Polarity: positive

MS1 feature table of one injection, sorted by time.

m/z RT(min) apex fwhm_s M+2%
128.959 9.95 3.3e1 5 -
139.994 9.95 3.2e1 11 -
159.975 9.95 1.1e1 2 -
100.012 9.95 7.3e0 6 -
163.992 9.96 4.1e0 6 -
186.964 9.97 3.2e1 6 -
115.972 9.99 2.2e1 10 -
102.033 9.99 1.0e1 4 -
117.968 10.00 1.0e1 5 -
107.075 10.00 6.0e0 5 -
182.988 10.01 3.8e1 4 -
245.874 10.01 4.1e0 4 -
142.996 10.02 1.1e1 4 -
415.229 10.03 2.7e1 6 -
112.521 10.03 1.1e1 6 -
158.009 10.04 1.0e1 5 -
245.880 10.05 5.1e0 6 -
113.020 10.05 1.6e1 7 -
201.012 10.06 2.4e1 4 -
241.897 10.07 2.3e1 7 -
115.972 10.07 1.5e1 4 -
130.969 10.08 2.7e1 7 -
111.526 10.08 1.7e1 18 -
101.976 10.08 3.0e0 4 -
112.960 10.09 1.1e1 6 -
110.520 10.09 6.1e0 3 -
111.118 10.09 4.1e0 9 -
184.985 10.10 1.6e1 3 -
142.970 10.10 1.1e1 4 -
183.993 10.10 8.1e0 7 -
460.286 10.11 8.1e0 5 -
128.958 10.12 3.4e1 22 -
186.969 10.12 2.9e1 7 -
112.523 10.12 1.3e1 7 -
184.994 10.15 2.1e1 4 -
195.926 10.16 5.7e0 3 -
304.898 10.16 4.1e0 6 -
139.989 10.16 2.3e1 2 -
660.407 10.16 7.1e0 5 -
415.224 10.17 1.6e1 4 -
113.014 10.17 7.1e0 2 -
169.981 10.18 1.3e1 7 -
114.972 10.18 1.0e1 7 -
700.342 10.18 8.1e0 3 -
141.000 10.20 1.3e1 5 -
169.985 10.20 1.1e1 3 -
144.995 10.20 8.6e0 5 -
223.986 10.20 6.1e0 3 -
101.510 10.20 5.1e0 5 -
102.035 10.20 4.1e0 6 -
735.327 10.21 5.1e0 4 -
143.961 10.21 1.6e1 5 -
694.423 10.23 3.0e1 5 -
699.372 10.23 2.7e1 6 -
117.962 10.23 9.1e0 4 -
241.894 10.24 2.2e1 7 -
142.971 10.24 1.0e1 7 -
182.985 10.25 3.9e1 4 -
201.013 10.25 2.3e1 9 -
129.966 10.25 4.1e0 3 -
114.017 10.25 4.1e0 5 -
111.523 10.26 2.2e1 17 -
113.014 10.26 6.2e0 3 -
137.988 10.26 6.1e0 3 -
110.522 10.26 6.1e0 6 -
165.994 10.27 7.1e0 7 -
694.404 10.27 2.3e1 6 -
102.096 10.27 2.0e1 7 -
659.386 10.27 1.9e1 5 -
145.966 10.27 1.0e1 3 -
100.016 10.27 9.8e0 5 -
101.513 10.27 7.1e0 4 -
101.019 10.27 5.1e0 6 -
139.034 10.27 4.1e0 5 -
115.974 10.28 1.6e1 4 -
158.010 10.29 1.1e1 6 -
112.966 10.29 1.1e1 10 -
128.955 10.30 3.4e1 25 -
100.513 10.31 2.6e1 28 -
147.971 10.32 4.6e0 5 -
139.994 10.33 3.1e1 9 -
115.969 10.33 2.2e1 23 -
497.326 10.34 1.5e1 5 -
112.971 10.35 1.1e1 6 -
516.343 10.35 4.1e0 3 -
519.331 10.38 3.3e1 6 -
476.282 10.38 3.0e1 5 -
171.997 10.38 8.1e0 10 -
368.157 10.38 7.7e0 5 -
110.022 10.40 3.8e1 57 -
100.013 10.40 1.0e1 4 -
149.967 10.41 4.1e0 3 -
199.182 10.41 4.1e0 3 -
182.989 10.42 3.4e1 9 -
241.889 10.42 1.6e1 5 -
112.522 10.42 1.1e1 12 -
477.302 10.42 9.1e0 4 -
166.986 10.42 4.1e0 5 -
186.964 10.43 3.2e1 7 -
182.995 10.43 2.6e1 4 -
117.946 10.43 6.1e0 6 -
678.421 10.43 4.1e0 4 -
155.000 10.43 3.0e1 5 -
117.968 10.43 1.0e1 3 -
147.977 10.43 4.1e0 5 -
159.975 10.44 6.1e0 4 -
569.233 10.44 6.1e0 4 -
624.173 10.44 3.9e0 4 -
201.012 10.45 2.6e1 4 -
101.511 10.45 7.1e0 3 -
114.019 10.45 5.1e0 5 -
102.131 10.46 5.6e0 3 -
102.092 10.47 1.8e1 2 -
366.163 10.47 1.6e1 4 -
112.964 10.47 1.0e1 5 -
111.523 10.48 1.8e1 5 -
732.298 10.48 1.4e1 5 -
113.020 10.49 1.3e1 4 -
200.001 10.49 6.1e0 4 -
497.323 10.50 2.8e1 7 -
139.990 10.51 2.6e1 6 -
101.076 10.51 9.0e0 4 -
111.526 10.52 2.0e1 8 -
156.996 10.52 9.1e0 4 -
138.983 10.52 7.3e0 6 -
112.959 10.52 6.1e0 6 -
568.227 10.52 4.1e0 7 -
155.006 10.53 2.7e1 6 -
236.933 10.54 4.1e0 5 -
201.016 10.54 2.3e1 8 -
110.519 10.54 8.1e0 4 -
112.965 10.55 1.4e1 5 -
100.960 10.58 7.3e0 5 -
107.079 10.58 4.1e0 3 -
732.294 10.59 5.1e0 2 -
144.991 10.59 4.1e0 4 -
185.987 10.60 1.0e1 5 -
159.966 10.60 6.1e0 3 -
659.381 10.60 5.7e0 3 -
115.968 10.60 2.2e1 9 -
186.968 10.61 4.2e1 12 -
130.970 10.61 2.4e1 14 -
179.001 10.63 4.1e0 4 -
184.993 10.64 2.0e1 4 -
112.968 10.64 1.1e1 4 -
110.523 10.64 6.1e0 4 -
107.070 10.64 4.1e0 4 -
155.000 10.65 3.2e1 5 -
111.523 10.65 2.8e1 3 -
112.525 10.65 1.2e1 10 -
497.310 10.65 9.1e0 5 -
153.988 10.65 4.9e0 3 -
494.262 10.65 4.1e0 3 -
113.016 10.65 8.1e0 5 -
101.071 10.65 7.1e0 5 -
102.034 10.65 5.4e0 5 -
695.418 10.66 1.4e1 4 -
117.970 10.66 9.1e0 4 -
149.953 10.66 5.2e0 2 -
141.000 10.67 1.4e1 4 -
169.982 10.67 9.8e0 3 -
101.512 10.68 5.1e0 4 -
366.387 10.69 7.1e0 3 -
303.878 10.69 7.1e0 5 -
113.019 10.70 1.7e1 14 -
731.299 10.70 1.7e1 9 -
102.136 10.70 5.1e0 3 -
143.966 10.71 2.5e1 3 -
144.987 10.71 8.7e0 6 -
130.016 10.71 4.1e0 7 -
730.299 10.73 2.5e1 10 -
354.277 10.73 1.7e1 3 -
111.983 10.73 1.6e1 5 -
335.268 10.74 1.3e1 5 -
153.992 10.74 8.1e0 5 -
115.967 10.75 2.4e1 5 -
112.521 10.75 1.7e1 8 -
141.006 10.75 1.1e1 3 -
577.277 10.76 6.1e0 4 -
476.296 10.76 3.4e1 4 -
125.968 10.77 4.1e0 5 -
111.526 10.78 2.2e1 12 -
100.015 10.78 1.0e1 5 -
101.973 10.78 6.1e0 5 -
452.264 10.78 5.1e0 5 -
128.957 10.79 3.3e1 31 -
159.973 10.79 1.3e1 5 -
109.106 10.79 4.1e0 4 -
492.273 10.80 8.1e0 7 -
142.970 10.82 1.2e1 6 -
492.295 10.82 5.1e0 4 -
184.989 10.83 1.8e1 4 -
477.303 10.83 1.5e1 3 -
101.077 10.83 9.1e0 9 -
143.965 10.84 2.0e1 6 -
138.988 10.84 6.3e0 3 -
171.157 10.84 5.1e0 5 -
476.283 10.85 4.2e1 6 -
158.011 10.85 1.1e1 12 -
333.142 10.85 5.1e0 6 -
130.972 10.86 2.2e1 10 -
145.931 10.86 6.6e0 3 -
100.018 10.86 6.1e0 4 -
351.160 10.87 7.1e0 5 -
182.994 10.88 2.6e1 8 -
241.886 10.88 1.7e1 5 -
520.330 10.88 1.1e1 5 -
110.521 10.88 6.9e0 3 -
171.998 10.88 4.1e0 4 -
519.348 10.89 3.6e1 4 -
184.994 10.89 2.5e1 9 -
102.097 10.89 1.5e1 5 -
169.982 10.90 8.8e0 3 -
115.971 10.91 2.3e1 17 -
153.989 10.91 7.1e0 6 -
117.959 10.91 6.1e0 2 -
163.991 10.91 4.1e0 6 -
125.971 10.92 7.1e0 3 -
313.918 10.92 5.1e0 3 -
169.987 10.93 1.4e1 5 -
149.034 10.93 4.1e0 5 -
121.118 10.93 3.0e0 3 -
112.969 10.94 7.8e0 3 -
101.010 10.94 5.1e0 2 -
201.016 10.95 2.1e1 6 -
185.990 10.96 1.2e1 11 -
527.259 10.97 1.0e1 3 -
144.996 10.98 5.1e0 4 -
102.513 10.98 3.4e0 6 -
487.262 10.98 1.5e1 5 -
111.524 10.99 2.3e1 15 -
112.963 10.99 8.1e0 9 -
135.124 10.99 4.1e0 4 -
124.968 10.99 4.1e0 4 -
505.270 11.01 2.5e1 6 -
102.093 11.01 1.5e1 4 -
102.133 11.01 5.1e0 6 -
560.194 11.01 4.1e0 4 -
163.998 11.02 8.1e0 7 -
115.970 11.04 2.7e1 29 -
113.021 11.04 1.7e1 22 -
138.975 11.04 4.1e0 3 -
130.970 11.06 1.7e1 14 -
113.021 11.06 1.7e1 22 -
153.128 11.06 4.1e0 4 -
241.891 11.07 2.1e1 16 -
101.510 11.07 7.1e0 3 -
149.956 11.07 6.1e0 4 -
153.954 11.07 3.6e0 4 -
112.523 11.09 1.8e1 11 -
111.801 11.09 3.0e0 5 -
100.018 11.09 9.8e0 7 -
145.928 11.09 5.1e0 5 -
143.966 11.10 3.0e1 4 -
479.311 11.10 2.7e1 4 -
159.969 11.10 1.1e1 6 -
185.984 11.10 9.5e0 6 -
183.991 11.10 7.1e0 5 -
109.024 11.10 4.1e0 5 -
185.991 11.11 1.2e1 4 -
130.974 11.12 1.8e1 4 -
102.094 11.13 1.4e1 11 -
535.218 11.14 4.1e0 6 -
579.291 11.15 3.7e1 4 -
130.971 11.15 2.1e1 10 -
278.228 11.15 1.6e1 8 -
141.002 11.15 1.5e1 4 -
596.326 11.15 8.1e0 3 -
126.966 11.15 4.1e0 2 -
158.966 11.16 4.0e1 9 -
634.218 11.17 6.1e0 4 -
145.961 11.19 1.4e1 4 -
102.096 11.20 1.8e1 6 -
101.014 11.20 6.1e0 5 -
158.971 11.20 3.7e1 6 -
158.007 11.20 6.1e0 4 -
111.527 11.22 2.2e1 3 -
112.966 11.22 9.1e0 7 -
353.279 11.23 3.9e1 11 -
139.992 11.24 4.1e1 12 -
101.510 11.24 5.1e0 5 -
155.004 11.25 3.2e1 10 -
114.022 11.25 6.1e0 4 -
128.956 11.26 2.2e1 20 -
117.963 11.26 1.1e1 4 -
185.995 11.26 8.0e0 6 -
166.970 11.26 4.1e0 3 -
143.965 11.26 2.6e1 12 -
635.215 11.26 1.0e1 4 -
498.324 11.26 6.1e0 4 -
100.964 11.26 5.1e0 4 -
469.244 11.27 2.4e1 4 -
100.016 11.27 1.0e1 6 -
287.624 11.27 6.1e0 4 -
334.259 11.28 1.3e1 5 -
241.895 11.29 2.3e1 3 -
538.342 11.30 4.1e0 3 -
100.318 11.30 3.0e0 3 -
507.285 11.31 2.5e1 4 -
145.965 11.31 9.1e0 5 -
153.010 11.31 7.1e0 4 -
109.027 11.31 4.1e0 5 -
633.204 11.31 1.1e1 6 -
637.208 11.31 6.7e0 4 -
508.281 11.31 5.6e0 4 -
112.967 11.32 1.2e1 5 -
640.205 11.33 4.1e0 3 -
333.254 11.34 3.6e1 5 -
469.238 11.34 3.0e1 5 -
558.176 11.34 9.1e0 3 -
637.221 11.35 5.1e0 4 -
153.989 11.36 6.1e0 8 -
158.967 11.36 4.3e1 7 -
460.273 11.37 9.1e0 5 -
163.999 11.37 9.1e0 4 -
153.130 11.37 4.1e0 5 -
184.992 11.38 2.9e1 7 -
102.096 11.38 1.3e1 6 -
354.290 11.38 1.2e1 5 -
281.088 11.38 5.1e0 4 -
521.742 11.38 4.1e0 5 -
102.029 11.39 5.1e0 5 -
111.704 11.39 3.0e0 4 -
110.022 11.40 4.0e1 54 -
507.285 11.40 1.4e1 3 -
159.970 11.40 1.0e1 7 -
182.986 11.42 3.1e1 4 -
596.318 11.42 1.0e1 6 -
500.277 11.42 6.1e0 6 -
140.999 11.42 1.8e1 6 -
635.198 11.42 1.6e1 5 -
101.073 11.42 1.2e1 3 -
110.524 11.43 6.1e0 5 -
100.013 11.44 1.2e1 12 -
186.965 11.45 2.6e1 5 -
158.970 11.46 3.4e1 7 -
113.020 11.46 1.8e1 15 -
112.963 11.46 9.1e0 4 -
102.131 11.46 5.5e0 5 -
508.257 11.46 4.1e0 5 -
169.981 11.47 5.8e0 4 -
142.965 11.48 8.1e0 4 -
101.014 11.48 6.0e0 8 -
533.362 11.49 6.1e0 4 -
610.275 11.49 5.3e0 4 -
578.218 11.49 5.1e0 4 -
537.316 11.50 2.7e1 3 -
143.964 11.50 2.7e1 13 -
412.223 11.50 1.1e1 4 -
488.268 11.50 1.0e1 5 -
112.976 11.50 6.1e0 2 -
102.035 11.53 5.1e0 4 -
337.282 11.53 2.1e1 7 -
117.965 11.53 1.0e1 4 -
153.962 11.53 5.1e0 6 -
124.973 11.54 5.3e0 4 -
479.304 11.55 3.7e1 10 -
538.325 11.55 1.0e1 3 -
288.638 11.55 8.1e0 3 -
127.975 11.55 5.1e0 4 -
241.884 11.56 1.7e1 3 -
142.961 11.56 6.1e0 3 -
146.996 11.56 3.8e0 4 -
487.263 11.57 3.2e1 8 -
153.998 11.57 7.6e0 9 -
115.971 11.58 2.8e1 5 -
469.247 11.58 2.4e1 4 -
153.024 11.58 4.1e0 5 -
111.523 11.58 3.0e1 13 -
243.886 11.58 9.1e0 4 -
487.251 11.59 3.7e1 11 -
158.969 11.59 3.3e1 7 -
182.980 11.60 3.8e1 5 -
261.226 11.60 1.4e1 4 -
185.994 11.60 1.1e1 5 -
334.246 11.61 6.1e0 4 -
155.001 11.62 2.4e1 4 -
223.996 11.62 1.2e1 3 -
542.322 11.62 8.1e0 4 -
163.993 11.63 4.1e0 3 -
579.298 11.64 2.4e1 4 -
507.282 11.64 1.5e1 4 -
103.961 11.64 5.1e0 5 -
102.039 11.65 5.5e0 5 -
113.971 11.66 4.2e1 4 -
522.301 11.66 3.9e1 5 -
111.987 11.66 9.1e0 4 -
619.264 11.66 6.1e0 7 -
127.980 11.66 4.1e0 3 -
130.971 11.68 1.8e1 19 -
146.993 11.68 6.1e0 5 -
125.971 11.69 8.3e0 3 -
137.974 11.69 8.1e0 4 -
115.970 11.69 2.7e1 8 -
113.019 11.69 1.9e1 4 -
102.095 11.69 1.7e1 12 -
101.071 11.69 1.3e1 6 -
241.894 11.70 1.9e1 4 -
153.988 11.70 7.1e0 3 -
128.957 11.71 2.3e1 12 -
